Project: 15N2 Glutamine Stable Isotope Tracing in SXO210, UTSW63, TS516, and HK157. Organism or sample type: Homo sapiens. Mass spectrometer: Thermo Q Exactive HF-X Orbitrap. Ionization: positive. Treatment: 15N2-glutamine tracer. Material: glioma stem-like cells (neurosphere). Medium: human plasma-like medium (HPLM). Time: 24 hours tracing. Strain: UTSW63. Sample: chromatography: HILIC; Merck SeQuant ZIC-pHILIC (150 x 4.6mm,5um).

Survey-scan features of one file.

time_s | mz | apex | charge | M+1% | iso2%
836 | 316.949 | 5.3e4 | - | - | -
836 | 262.976 | 4.8e4 | - | - | -
836 | 194.997 | 4.2e4 | - | - | -
836 | 432.886 | 3.0e4 | - | - | -
836 | 195.122 | 3.0e4 | - | - | -
836 | 422.863 | 2.8e4 | - | - | -
836 | 223.003 | 2.6e4 | - | - | -
836 | 317.003 | 2.4e4 | - | - | -
836 | 148.096 | 2.2e4 | - | - | -
836 | 239.148 | 2.2e4 | - | - | -
836 | 138.066 | 2.2e4 | - | - | -
836 | 454.905 | 2.1e4 | - | - | -
836 | 198.159 | 1.9e4 | - | - | -
836 | 300.961 | 1.9e4 | - | - | -
837 | 179.060 | 1.9e5 | - | - | -
837 | 335.943 | 1.8e5 | - | - | -
837 | 432.084 | 3.9e4 | - | - | -
837 | 456.811 | 3.6e4 | - | - | -
837 | 112.112 | 3.5e4 | - | - | -
837 | 294.876 | 3.3e4 | - | - | -
837 | 130.061 | 3.0e4 | - | - | -
837 | 171.132 | 2.4e4 | - | - | -
837 | 129.102 | 2.4e4 | - | - | -
837 | 121.101 | 2.4e4 | - | - | -
837 | 365.206 | 2.2e4 | - | - | -
837 | 158.081 | 2.2e4 | - | - | -
838 | 588.798 | 4.3e4 | - | - | -
838 | 166.086 | 3.9e4 | - | - | -
838 | 353.933 | 2.4e4 | - | - | -
839 | 378.899 | 1.0e5 | - | - | -
839 | 132.076 | 3.2e4 | - | - | -
839 | 167.048 | 2.8e4 | - | - | -
839 | 253.043 | 2.0e4 | - | - | -
840 | 351.936 | 1.8e5 | - | - | -
840 | 170.096 | 6.3e4 | - | - | -
840 | 163.037 | 2.8e4 | - | - | -
840 | 172.115 | 2.4e4 | - | - | -
841 | 179.990 | 5.1e4 | - | - | -
841 | 149.044 | 4.3e4 | - | - | -
841 | 533.837 | 2.9e4 | - | - | -
841 | 178.035 | 2.7e4 | - | - | -
841 | 517.863 | 2.6e4 | - | - | -
841 | 97.064 | 2.2e4 | - | - | -
841 | 453.870 | 1.9e4 | - | - | -
841 | 692.771 | 1.8e4 | - | - | -
843 | 104.107 | 3.1e4 | - | - | -
843 | 201.071 | 2.9e4 | - | - | -
843 | 164.929 | 2.8e4 | - | - | -
844 | 293.987 | 9.4e4 | - | - | -
844 | 100.075 | 7.3e4 | - | - | -
844 | 357.980 | 5.2e4 | - | - | -
844 | 403.178 | 4.5e4 | - | - | -
844 | 438.883 | 2.9e4 | - | - | -
844 | 466.139 | 2.8e4 | - | - | -
844 | 200.102 | 2.3e4 | - | - | -
844 | 200.967 | 2.1e4 | - | - | -
844 | 105.042 | 1.8e4 | - | - | -
845 | 371.100 | 2.3e5 | - | - | -
845 | 391.909 | 1.2e5 | - | - | -
845 | 367.910 | 9.5e4 | - | - | -
845 | 317.987 | 8.4e4 | - | - | -
845 | 146.081 | 5.6e4 | - | - | -
845 | 552.832 | 4.4e4 | - | - | -
845 | 316.954 | 3.9e4 | - | - | -
845 | 339.969 | 3.7e4 | - | - | -
845 | 338.907 | 3.5e4 | - | - | -
845 | 337.940 | 3.4e4 | - | - | -
845 | 480.851 | 3.3e4 | - | - | -
845 | 818.728 | 3.1e4 | - | - | -
845 | 116.107 | 3.1e4 | - | - | -
845 | 185.092 | 2.7e4 | - | - | -
846 | 385.151 | 1.1e5 | - | - | -
846 | 438.839 | 1.1e5 | - | - | -
846 | 138.057 | 9.7e4 | - | - | -
846 | 186.123 | 4.0e4 | - | - | -
846 | 299.923 | 3.9e4 | - | - | -
846 | 676.798 | 3.0e4 | - | - | -
846 | 122.088 | 2.8e4 | - | - | -
846 | 121.101 | 2.4e4 | - | - | -
846 | 123.080 | 2.3e4 | - | - | -
846 | 85.076 | 2.2e4 | - | - | -
847 | 198.000 | 2.4e5 | - | - | -
847 | 239.094 | 1.9e5 | - | - | -
847 | 220.966 | 6.0e4 | - | - | -
847 | 392.873 | 6.0e4 | - | - | -
847 | 494.848 | 3.7e4 | - | - | -
847 | 122.073 | 3.5e4 | - | - | -
847 | 158.012 | 3.3e4 | - | - | -
847 | 208.934 | 2.4e4 | - | - | -
847 | 360.026 | 2.4e4 | - | - | -
847 | 115.086 | 2.3e4 | - | - | -
847 | 297.099 | 2.3e4 | - | - | -
847 | 112.112 | 2.1e4 | - | - | -
847 | 223.997 | 1.8e4 | - | - | -
848 | 203.052 | 1.4e5 | - | - | -
848 | 369.120 | 1.1e5 | - | - | -
848 | 163.017 | 7.4e4 | - | - | -
848 | 252.048 | 3.8e4 | - | - | -
848 | 195.087 | 2.9e4 | - | - | -
848 | 476.795 | 2.7e4 | - | - | -
848 | 276.195 | 2.6e4 | - | - | -
848 | 479.889 | 2.0e4 | - | - | -
850 | 136.061 | 1.9e5 | - | - | -
850 | 137.132 | 1.7e5 | - | - | -
850 | 296.102 | 4.1e4 | - | - | -
850 | 178.986 | 3.2e4 | - | - | -
850 | 510.837 | 2.9e4 | - | - | -
850 | 160.096 | 2.8e4 | - | - | -
850 | 390.980 | 2.6e4 | - | - | -
850 | 318.932 | 2.5e4 | - | - | -
850 | 171.131 | 2.2e4 | - | - | -
851 | 275.977 | 2.0e5 | - | - | -
851 | 203.060 | 1.2e5 | - | - | -
851 | 122.084 | 6.1e4 | - | - | -
851 | 119.081 | 6.0e4 | - | - | -
851 | 299.060 | 4.2e4 | - | - | -
851 | 190.071 | 4.0e4 | - | - | -
851 | 332.047 | 3.9e4 | - | - | -
851 | 274.943 | 2.9e4 | - | - | -
851 | 206.066 | 2.8e4 | - | - | -
851 | 105.074 | 2.8e4 | - | - | -
852 | 314.916 | 1.2e5 | - | - | -
852 | 199.038 | 6.1e4 | - | - | -
852 | 810.740 | 4.2e4 | - | - | -
852 | 206.048 | 2.9e4 | - | - | -
852 | 134.117 | 2.4e4 | - | - | -
852 | 194.997 | 2.1e4 | - | - | -
852 | 416.912 | 2.0e4 | - | - | -
852 | 353.919 | 2.0e4 | - | - | -
853 | 223.063 | 2.2e5 | - | - | -
853 | 120.065 | 2.8e4 | - | - | -
853 | 300.961 | 2.4e4 | - | - | -
853 | 336.927 | 2.3e4 | - | - | -
854 | 346.981 | 7.1e4 | - | - | -
854 | 391.875 | 5.5e4 | - | - | -
854 | 145.097 | 4.9e4 | - | - | -
854 | 268.131 | 3.2e4 | - | - | -
854 | 239.138 | 3.0e4 | - | - | -
854 | 118.064 | 2.7e4 | - | - | -
854 | 353.934 | 2.1e4 | - | - | -
854 | 213.123 | 1.9e4 | - | - | -
856 | 393.946 | 2.3e5 | - | - | -
856 | 126.055 | 6.6e4 | - | - | -
856 | 122.078 | 6.1e4 | - | - | -
856 | 335.014 | 4.3e4 | - | - | -
856 | 143.106 | 3.2e4 | - | - | -
856 | 511.855 | 2.8e4 | - | - | -
856 | 300.940 | 2.1e4 | - | - | -
857 | 224.833 | 7.1e4 | - | - | -
857 | 375.901 | 6.4e4 | - | - | -
857 | 153.063 | 6.0e4 | - | - | -
857 | 223.080 | 5.3e4 | - | - | -
857 | 113.070 | 5.1e4 | - | - | -
857 | 652.840 | 4.3e4 | - | - | -
857 | 204.097 | 4.2e4 | - | - | -
857 | 418.891 | 3.8e4 | - | - | -
857 | 200.893 | 3.7e4 | - | - | -
857 | 826.713 | 3.4e4 | - | - | -
857 | 132.076 | 2.9e4 | - | - | -
857 | 141.065 | 2.5e4 | - | - | -
857 | 137.071 | 2.4e4 | - | - | -
857 | 142.034 | 2.1e4 | - | - | -
857 | 158.165 | 1.9e4 | - | - | -
858 | 311.943 | 1.7e5 | - | - | -
858 | 257.967 | 1.3e5 | - | - | -
858 | 221.016 | 1.3e5 | - | - | -
858 | 353.954 | 1.1e5 | - | - | -
858 | 144.065 | 5.3e4 | - | - | -
858 | 197.016 | 4.7e4 | - | - | -
858 | 241.091 | 3.1e4 | - | - | -
858 | 449.111 | 3.1e4 | - | - | -
858 | 410.919 | 2.1e4 | - | - | -
859 | 143.039 | 9.2e4 | - | - | -
859 | 552.832 | 5.5e4 | - | - | -
859 | 470.787 | 5.3e4 | - | - | -
859 | 394.874 | 3.8e4 | - | - | -
859 | 151.115 | 2.1e4 | - | - | -
859 | 149.059 | 2.0e4 | - | - | -
860 | 352.920 | 1.1e5 | - | - | -
860 | 276.976 | 2.9e4 | - | - | -
860 | 508.001 | 2.4e4 | - | - | -
861 | 352.970 | 3.8e4 | - | - | -
861 | 336.943 | 3.5e4 | - | - | -
861 | 536.816 | 3.0e4 | - | - | -
861 | 356.068 | 3.0e4 | - | - | -
861 | 300.859 | 3.0e4 | - | - | -
861 | 432.886 | 2.3e4 | - | - | -
861 | 142.044 | 2.2e4 | - | - | -
861 | 420.923 | 2.1e4 | - | - | -
863 | 205.047 | 1.3e5 | - | - | -
863 | 109.101 | 4.5e4 | - | - | -
863 | 341.016 | 4.0e4 | - | - | -
863 | 240.994 | 3.8e4 | - | - | -
863 | 72.081 | 3.7e4 | - | - | -
863 | 193.133 | 2.9e4 | - | - | -
863 | 473.899 | 2.5e4 | - | - | -
863 | 496.880 | 2.1e4 | - | - | -
863 | 276.907 | 2.1e4 | - | - | -
864 | 298.993 | 1.1e5 | - | - | -
864 | 124.039 | 6.6e4 | - | - | -
864 | 145.007 | 4.8e4 | - | - | -
864 | 394.946 | 4.0e4 | - | - | -
864 | 404.175 | 3.9e4 | - | - | -
864 | 263.081 | 3.0e4 | - | - | -
864 | 542.813 | 2.2e4 | - | - | -
864 | 476.795 | 2.2e4 | - | - | -
864 | 258.951 | 1.8e4 | - | - | -
865 | 112.086 | 1.5e5 | - | - | -
865 | 74.060 | 9.6e4 | - | - | -
865 | 359.027 | 8.0e4 | - | - | -
865 | 111.091 | 7.3e4 | - | - | -
865 | 256.983 | 7.2e4 | - | - | -
865 | 251.053 | 4.0e4 | - | - | -
865 | 370.120 | 3.6e4 | - | - | -
865 | 383.216 | 3.4e4 | - | - | -
865 | 225.060 | 3.0e4 | - | - | -
865 | 365.206 | 2.9e4 | - | - | -
865 | 105.042 | 2.8e4 | - | - | -
865 | 127.050 | 2.3e4 | - | - | -
865 | 658.787 | 1.9e4 | - | - | -
865 | 328.159 | 1.8e4 | - | - | -
866 | 257.037 | 1.1e5 | - | - | -
866 | 180.044 | 5.6e4 | - | - | -
866 | 274.993 | 4.8e4 | - | - | -
866 | 77.071 | 4.2e4 | - | - | -
866 | 75.056 | 4.0e4 | - | - | -
866 | 371.117 | 3.3e4 | - | - | -
866 | 159.112 | 2.8e4 | - | - | -
866 | 108.044 | 2.7e4 | - | - | -
866 | 151.096 | 2.6e4 | - | - | -
866 | 199.998 | 2.3e4 | - | - | -
866 | 517.863 | 2.0e4 | - | - | -
866 | 73.065 | 1.9e4 | - | - | -
867 | 111.055 | 9.6e4 | - | - | -
867 | 496.866 | 7.1e4 | - | - | -
867 | 213.159 | 3.9e4 | - | - | -
867 | 331.943 | 3.9e4 | - | - | -
867 | 215.027 | 3.8e4 | - | - | -
867 | 221.070 | 3.0e4 | - | - | -
867 | 208.934 | 2.9e4 | - | - | -
867 | 112.075 | 2.9e4 | - | - | -
867 | 172.115 | 2.7e4 | - | - | -
867 | 110.071 | 2.2e4 | - | - | -
868 | 144.023 | 2.0e5 | - | - | -
868 | 264.010 | 1.1e5 | - | - | -
868 | 355.068 | 9.8e4 | - | - | -
868 | 409.920 | 9.5e4 | - | - | -
868 | 216.010 | 7.0e4 | - | - | -
868 | 265.007 | 5.1e4 | - | - | -
868 | 706.767 | 4.8e4 | - | - | -
868 | 388.991 | 4.3e4 | - | - | -
868 | 313.113 | 3.5e4 | - | - | -
868 | 250.037 | 3.0e4 | - | - | -
868 | 690.733 | 2.9e4 | - | - | -
868 | 420.831 | 2.4e4 | - | - | -
868 | 160.096 | 2.2e4 | - | - | -
868 | 355.010 | 2.2e4 | - | - | -
868 | 387.148 | 2.0e4 | - | - | -
870 | 295.102 | 1.8e5 | - | - | -
870 | 402.178 | 1.6e5 | - | - | -
870 | 187.037 | 1.5e5 | - | - | -
870 | 161.050 | 1.4e5 | - | - | -
870 | 225.042 | 1.1e5 | - | - | -
870 | 376.970 | 5.7e4 | - | - | -
870 | 100.039 | 5.3e4 | - | - | -
870 | 668.814 | 4.4e4 | - | - | -
870 | 434.866 | 4.4e4 | - | - | -
870 | 454.856 | 3.6e4 | - | - | -
870 | 438.883 | 3.1e4 | - | - | -
870 | 185.987 | 2.9e4 | - | - | -
870 | 200.968 | 2.9e4 | - | - | -
870 | 85.051 | 2.8e4 | - | - | -
870 | 274.943 | 2.8e4 | - | - | -
870 | 93.070 | 2.6e4 | - | - | -
871 | 72.044 | 4.1e4 | - | - | -
873 | 124.087 | 1.2e5 | - | - | -
882 | 144.023 | 1.9e4 | - | - | -
883 | 81.070 | 2.4e5 | - | - | -
883 | 188.091 | 5.5e4 | - | - | -
888 | 122.081 | 1.3e5 | - | - | -
888 | 73.047 | 2.4e4 | - | - | -
888 | 153.127 | 2.4e4 | - | - | -
888 | 73.065 | 2.4e4 | - | - | -
889 | 114.073 | 2.2e5 | - | - | -
889 | 223.063 | 2.0e5 | - | - | -
889 | 124.087 | 2.0e5 | 1 | 6 | -
889 | 328.160 | 1.9e5 | - | - | -
889 | 119.081 | 1.9e5 | 1 | 5 | -
889 | 149.044 | 1.7e5 | 1 | 2 | 7
889 | 139.111 | 1.7e5 | 1 | 7 | -
889 | 296.101 | 1.7e5 | - | - | -
889 | 207.031 | 1.5e5 | - | - | -
889 | 81.044 | 1.3e5 | - | - | -
889 | 212.094 | 1.2e5 | - | - | -
889 | 403.178 | 1.2e5 | - | - | -
889 | 281.050 | 1.1e5 | - | - | -
889 | 84.081 | 1.1e5 | 1 | 4 | -
889 | 74.060 | 1.0e5 | - | - | -
889 | 446.118 | 8.5e4 | - | - | -
889 | 357.065 | 8.2e4 | - | - | -
889 | 370.120 | 7.3e4 | - | - | -
889 | 186.033 | 6.3e4 | - | - | -
889 | 219.026 | 5.9e4 | - | - | -
889 | 209.011 | 5.6e4 | - | - | -
889 | 237.115 | 5.5e4 | 1 | 12 | 11
889 | 73.065 | 5.1e4 | - | - | -
889 | 374.096 | 5.1e4 | - | - | -
889 | 297.081 | 5.1e4 | - | - | -
889 | 464.141 | 4.9e4 | 1 | 30 | -
889 | 73.047 | 4.6e4 | - | - | -
889 | 95.085 | 4.0e4 | - | - | -
889 | 74.060 | 4.0e4 | - | - | -
889 | 388.126 | 3.9e4 | - | - | -
889 | 163.017 | 3.8e4 | - | - | -
889 | 164.091 | 3.8e4 | - | - | -
889 | 162.033 | 3.7e4 | - | - | -
889 | 132.083 | 3.7e4 | - | - | -
889 | 83.060 | 3.7e4 | - | - | -
889 | 224.062 | 3.6e4 | - | - | -
889 | 89.071 | 3.6e4 | - | - | -
889 | 90.073 | 3.5e4 | - | - | -
889 | 147.065 | 3.3e4 | - | - | -
889 | 123.079 | 3.2e4 | - | - | -
889 | 430.087 | 3.1e4 | - | - | -
889 | 121.101 | 3.0e4 | - | - | -
889 | 198.096 | 2.7e4 | - | - | -
889 | 250.050 | 2.6e4 | - | - | -
889 | 329.159 | 2.5e4 | - | - | -
889 | 79.054 | 2.5e4 | - | - | -
889 | 88.075 | 2.5e4 | - | - | -
889 | 91.054 | 2.4e4 | - | - | -
889 | 83.049 | 2.3e4 | - | - | -
889 | 143.106 | 2.2e4 | - | - | -
889 | 208.031 | 2.1e4 | - | - | -
889 | 101.059 | 2.0e4 | - | - | -
889 | 300.060 | 1.9e4 | - | - | -
897 | 132.076 | 2.2e4 | - | - | -
903 | 221.077 | 3.8e4 | - | - | -
906 | 224.831 | 5.5e4 | - | - | -
906 | 221.022 | 4.2e4 | - | - | -
908 | 91.057 | 2.7e4 | - | - | -
909 | 73.047 | 1.2e5 | - | - | -
909 | 129.090 | 2.0e4 | - | - | -
909 | 83.085 | 1.9e4 | - | - | -
911 | 242.090 | 1.8e4 | - | - | -
912 | 370.966 | 2.1e4 | - | - | -
913 | 280.120 | 2.7e4 | - | - | -
913 | 298.081 | 2.4e4 | - | - | -
915 | 329.163 | 4.9e4 | - | - | -
915 | 404.182 | 3.5e4 | - | - | -
915 | 90.055 | 3.4e4 | - | - | -
915 | 390.123 | 2.1e4 | - | - | -
916 | 107.060 | 2.5e4 | - | - | -
916 | 205.052 | 2.0e4 | - | - | -
917 | 123.079 | 7.5e4 | - | - | -
917 | 99.055 | 3.9e4 | - | - | -
917 | 100.063 | 2.7e4 | - | - | -
917 | 357.073 | 2.5e4 | - | - | -
917 | 87.080 | 2.4e4 | - | - | -
917 | 105.069 | 2.0e4 | - | - | -
918 | 115.072 | 2.7e4 | - | - | -
919 | 221.088 | 1.0e5 | - | - | -
919 | 73.047 | 7.3e4 | - | - | -
919 | 221.101 | 2.7e4 | - | - | -
919 | 241.097 | 2.5e4 | - | - | -
920 | 188.091 | 2.4e5 | - | - | -
920 | 73.047 | 1.7e5 | - | - | -
920 | 295.113 | 4.6e4 | - | - | -
920 | 250.055 | 2.6e4 | - | - | -
922 | 166.107 | 2.1e4 | - | - | -
923 | 199.180 | 2.8e4 | - | - | -
924 | 72.044 | 2.0e4 | - | - | -
925 | 73.065 | 5.8e4 | - | - | -
925 | 121.064 | 4.5e4 | - | - | -
926 | 237.115 | 2.1e5 | - | - | -
926 | 98.071 | 1.8e5 | - | - | -
926 | 329.159 | 1.5e5 | - | - | -
926 | 140.115 | 7.5e4 | - | - | -
926 | 167.055 | 7.4e4 | - | - | -
926 | 266.998 | 6.9e4 | - | - | -
926 | 206.102 | 6.8e4 | - | - | -
926 | 251.094 | 6.1e4 | - | - | -
926 | 211.008 | 6.0e4 | - | - | -
926 | 151.041 | 4.8e4 | - | - | -
926 | 373.114 | 4.5e4 | - | - | -
927 | 241.091 | 2.3e5 | - | - | -
927 | 73.047 | 2.1e5 | - | - | -
927 | 164.091 | 2.1e5 | - | - | -
927 | 227.021 | 1.7e5 | - | - | -
927 | 313.130 | 1.4e5 | - | - | -
927 | 388.126 | 1.2e5 | - | - | -
927 | 240.097 | 1.2e5 | - | - | -
927 | 83.060 | 1.2e5 | - | - | -
927 | 298.098 | 1.1e5 | - | - | -
927 | 75.055 | 1.1e5 | - | - | -
927 | 238.110 | 7.6e4 | - | - | -
927 | 150.112 | 7.3e4 | - | - | -
927 | 330.157 | 6.9e4 | - | - | -
927 | 118.068 | 6.5e4 | - | - | -
927 | 300.859 | 5.3e4 | - | - | -
